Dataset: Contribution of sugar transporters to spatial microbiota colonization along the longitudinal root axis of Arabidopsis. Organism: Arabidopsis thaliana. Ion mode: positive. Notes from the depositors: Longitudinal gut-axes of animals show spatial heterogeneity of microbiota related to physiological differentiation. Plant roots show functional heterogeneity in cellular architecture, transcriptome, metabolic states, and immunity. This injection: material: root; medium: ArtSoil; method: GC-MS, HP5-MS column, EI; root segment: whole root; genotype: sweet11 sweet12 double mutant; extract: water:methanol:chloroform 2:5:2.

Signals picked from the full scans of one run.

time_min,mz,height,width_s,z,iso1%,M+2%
17.91,217.1,2.3e4,2,1,25,-
17.91,315.1,2.0e4,2,1,27,18
17.92,299.1,6.4e4,2,1,26,14
17.92,247.1,2.2e4,2,1,24,11
18.24,73.1,4.1e4,3,-,-,-
18.24,281.0,2.3e4,2,1,31,17
18.24,221.1,2.1e4,2,1,26,17
18.24,429.1,2.0e4,2,1,41,29
18.25,217.1,2.1e4,3,1,26,14
18.56,318.2,2.9e4,2,1,32,14
18.56,315.1,2.0e4,2,1,28,20
18.77,73.1,3.3e4,2,-,-,-
19.10,73.1,5.7e4,3,1,10,-
19.10,361.2,5.4e4,2,1,32,17
19.10,217.1,3.6e4,2,1,26,13
19.10,172.1,2.8e4,2,1,19,7
19.13,355.1,5.4e4,2,1,35,23
19.13,221.1,4.1e4,2,1,23,14
19.13,281.0,3.7e4,2,1,26,18
19.13,429.1,2.6e4,2,1,43,27
19.32,207.1,5.4e4,2,1,19,-
19.32,91.1,3.0e4,2,1,8,-
19.32,129.1,2.8e4,2,1,14,-
19.32,206.1,2.3e4,2,-,-,-
19.51,186.1,5.8e4,2,1,14,6
19.96,217.1,6.2e5,2,1,24,11
19.96,73.1,4.6e5,2,1,9,12
19.96,147.1,2.9e5,2,1,16,13
19.96,169.0,1.9e5,2,1,15,8
19.96,103.0,1.4e5,2,1,10,5
19.96,129.0,1.3e5,2,1,14,24
19.96,230.1,4.9e4,2,-,-,-
19.96,189.0,4.5e4,2,1,23,-
19.96,257.1,3.7e4,2,1,24,-
19.96,117.0,3.4e4,2,1,13,14
19.96,157.0,3.2e4,2,1,13,17
19.96,305.1,2.4e4,2,-,-,-
19.96,321.2,2.0e4,2,1,27,10
19.96,361.2,2.0e6,2,1,32,15
19.96,437.2,3.2e5,2,1,37,21
19.96,271.1,2.4e5,2,1,24,12
19.96,243.1,1.4e5,2,1,23,29
19.96,451.2,1.3e5,2,1,40,22
19.96,319.1,1.1e5,2,-,-,-
19.96,191.1,9.9e4,2,1,17,12
19.96,221.1,8.5e4,2,1,23,14
19.96,204.1,6.0e4,2,-,-,-
19.96,331.1,5.8e4,2,1,35,24
19.96,205.1,5.5e4,2,-,-,-
19.96,281.0,5.3e4,2,1,29,19
19.96,320.1,4.5e4,2,-,-,-
19.96,229.1,3.8e4,2,-,-,-
19.96,133.0,3.7e4,2,1,16,13
19.96,231.1,3.2e4,2,-,-,-
19.96,295.1,2.3e4,2,1,31,19
19.96,143.0,2.3e4,2,1,15,-
19.96,259.1,2.2e4,2,1,25,13
19.96,203.0,2.1e4,2,-,-,-
19.96,155.1,2.1e4,2,-,-,-
19.96,355.1,8.3e4,2,1,34,24
19.96,429.1,6.3e4,2,1,45,-
20.01,239.2,2.1e4,2,1,22,-
20.11,239.2,2.9e4,2,1,18,4
20.57,185.1,6.3e4,2,1,12,2
20.58,361.2,2.1e4,2,1,32,16
20.66,204.1,4.2e4,2,1,23,12
20.66,361.2,3.1e4,2,1,34,17
20.66,217.1,2.6e4,2,-,-,-
20.73,73.1,5.6e4,3,1,11,-
20.74,355.1,7.0e4,2,1,35,24
20.74,221.1,6.5e4,2,1,24,14
20.74,281.0,5.7e4,2,1,28,19
20.74,429.1,5.3e4,2,1,43,-
20.74,295.1,2.1e4,2,-,-,-
20.94,361.2,2.0e4,1,1,33,17
21.12,267.2,3.1e4,1,1,23,-
21.19,267.2,3.5e4,3,1,23,-
21.19,201.1,2.0e4,3,1,21,-
21.21,148.0,2.6e4,3,-,-,-
21.40,204.1,6.1e4,2,1,24,11
21.40,239.1,3.0e4,2,1,19,5
21.47,355.1,7.5e4,2,1,37,24
21.47,221.1,7.1e4,2,1,26,14
21.47,281.0,6.5e4,2,1,28,20
21.47,73.1,5.8e4,2,-,-,-
21.47,429.1,5.0e4,2,-,-,-
21.47,295.1,2.4e4,2,1,31,22
21.47,430.1,2.4e4,2,-,-,-
21.47,503.2,2.1e4,2,1,46,-
21.61,204.1,1.1e5,2,1,21,10
21.62,217.1,4.9e4,3,-,-,-
21.62,191.1,3.9e4,2,1,20,-
21.62,129.0,2.1e4,2,1,18,-
21.95,324.2,1.5e5,1,1,28,12
21.95,73.1,1.4e5,2,1,10,-
21.95,361.2,1.3e5,1,1,32,16
21.95,217.1,1.1e5,2,1,25,14
21.95,169.1,4.4e4,2,1,14,10
21.95,129.0,4.0e4,2,1,15,-
21.95,271.1,4.0e4,2,1,27,15
21.95,243.1,3.7e4,2,1,23,-
21.95,103.0,3.5e4,2,1,10,10
21.95,450.2,3.2e4,1,1,43,23
21.99,204.1,2.9e5,2,1,20,9
21.99,191.1,5.6e4,2,1,18,-
22.15,73.1,6.4e4,3,-,-,-
22.15,355.1,7.3e4,2,1,36,23
22.15,221.1,7.0e4,2,1,24,13
22.15,281.0,6.1e4,2,1,29,19
22.15,429.1,5.0e4,2,1,45,-
22.15,295.1,2.5e4,2,1,29,21
22.88,281.0,4.8e4,3,1,28,20
22.88,221.1,4.6e4,2,1,24,15
22.88,355.1,4.4e4,2,1,36,25
22.88,429.1,3.2e4,2,1,44,-
23.06,297.1,2.1e4,2,1,27,-
23.32,129.1,3.1e4,2,-,-,-
23.32,343.3,3.0e4,2,1,27,7
23.32,382.4,2.8e4,2,1,35,8
23.52,83.1,5.1e4,2,1,11,-
23.52,129.0,3.8e4,2,-,-,-
23.52,255.2,3.7e4,2,1,22,16
23.52,81.1,2.0e4,2,-,-,-
23.52,394.4,2.9e4,2,1,35,9
23.52,133.1,2.2e4,3,-,-,-
23.52,69.1,2.1e4,2,1,11,-
23.52,484.5,3.0e4,2,1,40,12
23.67,73.1,5.0e4,4,-,-,-
23.67,217.1,3.5e4,3,-,-,-
23.67,393.2,2.8e4,2,1,39,18
23.70,221.1,3.3e4,3,1,25,16
23.70,355.1,3.1e4,3,1,37,23
23.70,429.1,2.1e4,3,1,43,-
23.92,129.1,1.9e5,2,1,18,20
23.92,145.1,6.1e4,2,-,-,-
23.92,73.1,6.1e4,3,-,-,-
23.92,121.1,6.1e4,2,-,-,-
23.92,95.1,5.9e4,2,-,-,-
23.92,75.0,5.3e4,3,-,-,-
23.92,107.1,5.2e4,2,-,-,-
23.92,119.1,4.9e4,2,-,-,-
23.92,159.1,4.5e4,2,-,-,-
23.92,81.1,4.5e4,2,1,11,-
23.92,161.1,4.5e4,2,-,-,-
23.92,160.1,3.7e4,2,-,-,-
23.92,135.1,3.6e4,2,-,-,-
23.92,217.1,3.5e4,3,1,23,18
23.92,163.1,3.5e4,2,1,18,25
23.92,143.1,3.3e4,2,-,-,-
23.92,149.1,3.1e4,3,1,15,-
23.92,85.1,2.9e4,2,1,9,-
23.92,71.1,2.8e4,2,1,11,-
23.92,69.1,2.7e4,2,1,12,-
23.92,173.1,2.7e4,2,-,-,-
23.92,203.2,2.3e4,2,-,-,-
23.92,111.1,2.3e4,2,1,13,21
23.92,148.1,2.1e4,3,-,-,-
23.92,83.1,2.0e4,2,-,-,-
23.92,146.1,2.0e4,2,-,-,-
23.92,396.4,2.0e5,2,1,33,7
23.92,357.4,1.9e5,2,1,28,4
23.92,486.5,8.6e4,2,1,41,12
23.92,381.4,8.5e4,2,1,30,6
23.92,255.2,5.8e4,2,1,23,9
23.92,356.4,5.2e4,2,-,-,-
23.92,133.1,4.5e4,2,-,-,-
23.92,109.1,3.9e4,2,-,-,-
23.92,105.1,3.8e4,2,-,-,-
23.92,275.3,3.6e4,2,1,25,4
23.92,120.1,3.0e4,2,-,-,-
23.92,213.1,3.0e4,2,-,-,-
23.92,93.1,2.8e4,2,-,-,-
23.92,471.4,2.5e4,2,1,44,12
23.92,91.1,2.5e4,2,-,-,-
23.92,123.1,2.1e4,2,1,16,-
23.92,97.1,2.1e4,2,1,13,-
24.68,217.1,2.6e4,5,-,-,-
24.68,221.1,2.3e4,3,1,23,-
24.68,355.1,2.1e4,3,1,33,26
24.68,361.2,3.8e4,3,1,35,19
